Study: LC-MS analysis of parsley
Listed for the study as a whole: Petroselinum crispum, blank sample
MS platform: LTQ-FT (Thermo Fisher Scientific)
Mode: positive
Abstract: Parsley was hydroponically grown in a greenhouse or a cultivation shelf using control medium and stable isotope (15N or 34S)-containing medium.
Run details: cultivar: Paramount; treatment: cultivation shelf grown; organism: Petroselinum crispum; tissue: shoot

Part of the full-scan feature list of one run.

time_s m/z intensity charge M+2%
2050 471.243 5.3e4 - -
2050 561.194 3.9e4 - -
2050 614.742 3.7e4 - -
2050 673.216 2.3e4 - -
2068 386.202 9.9e5 - -
2068 295.102 1.5e5 - -
2068 366.212 1.3e5 - -
2068 615.793 1.9e4 - -
2086 427.217 5.8e4 - -
2104 400.254 6.0e4 - -
2122 440.148 1.9e5 - -
2122 444.207 5.9e4 - -
2141 507.207 6.2e4 - -
2159 611.160 1.1e6 - -
2159 675.747 3.3e4 - -
2159 748.638 2.9e4 - -
2174 485.222 4.5e6 1 -
2174 347.171 4.5e4 - -
2174 1122.355 2.8e4 - -
2174 962.257 2.8e4 - -
2174 518.837 2.2e4 - -
2192 641.171 3.0e6 - -
2207 595.165 3.8e6 - -
2207 355.102 3.9e5 - -
2207 433.170 1.7e5 - -
2207 450.196 1.1e5 - -
2207 964.824 4.1e4 - -
2222 480.244 2.8e5 - -
2222 283.154 4.6e4 - -
2222 445.208 4.3e4 - -
2240 295.102 1.8e5 - -
2240 789.814 2.9e4 - -
2240 454.229 2.7e4 - -
2258 697.160 4.4e6 1 9
2258 482.260 1.4e5 - -
2258 465.234 1.1e5 - -
2258 339.092 9.0e4 - -
2258 357.118 8.9e4 - -
2258 1124.116 4.6e4 - -
2273 348.202 4.4e4 - -
2273 321.082 2.1e4 - -
2289 521.202 9.1e5 - -
2289 557.243 6.4e4 - -
2289 1120.596 4.1e4 - -
2305 441.233 1.7e6 1 -
2305 801.223 1.7e6 - -
2305 309.191 3.1e5 - -
2305 458.259 2.5e5 - -
2321 333.191 3.9e5 - -
2321 967.404 3.8e4 - -
2339 387.201 4.7e6 1 -
2339 697.160 1.1e6 - -
2339 463.217 4.5e5 - -
2339 480.244 1.7e5 - -
2339 509.223 1.3e5 - -
2339 425.093 7.6e4 - -
2339 481.136 5.0e4 - -
2339 609.270 2.9e4 - -
2339 789.800 2.9e4 - -
2339 563.831 2.7e4 - -
2339 391.285 2.6e4 - -
2339 482.104 2.1e4 - -
2357 500.172 3.2e5 - -
2375 571.224 3.6e5 1 -
2375 465.233 3.2e5 - -
2375 483.718 2.3e4 - -
2393 499.238 1.2e6 1 -
2408 783.160 1.7e6 - -
2408 389.217 1.1e6 - -
2408 482.259 2.5e5 - -
2408 522.220 7.7e4 - -
2425 511.238 7.2e4 - -
2425 395.097 7.0e4 - -
2425 516.974 3.5e4 - -
2442 413.108 5.9e5 - -
2442 340.160 4.7e5 - -
2442 434.202 1.6e5 - -
2442 393.176 1.2e5 - -
2442 340.103 1.1e5 - -
2442 249.060 6.1e4 - -
2442 461.200 4.2e4 - -
2442 962.241 3.9e4 - -
2442 1124.119 3.6e4 - -
2460 455.249 6.4e5 1 -
2460 323.206 2.3e5 1 -
2460 480.243 2.1e5 - -
2460 425.144 1.5e5 - -
2460 472.275 1.4e5 - -
2460 295.102 7.2e4 - -
2478 441.233 5.3e5 - -
2496 399.165 6.4e4 - -
2514 436.217 3.1e5 - -
2532 611.160 1.3e6 - -
2532 585.238 8.4e4 - -
2532 719.275 2.8e4 - -
2550 513.254 1.2e5 - -
2550 445.206 6.0e4 - -
2564 608.219 6.3e5 - -
2564 517.718 7.8e4 - -
2564 964.829 6.3e4 - -
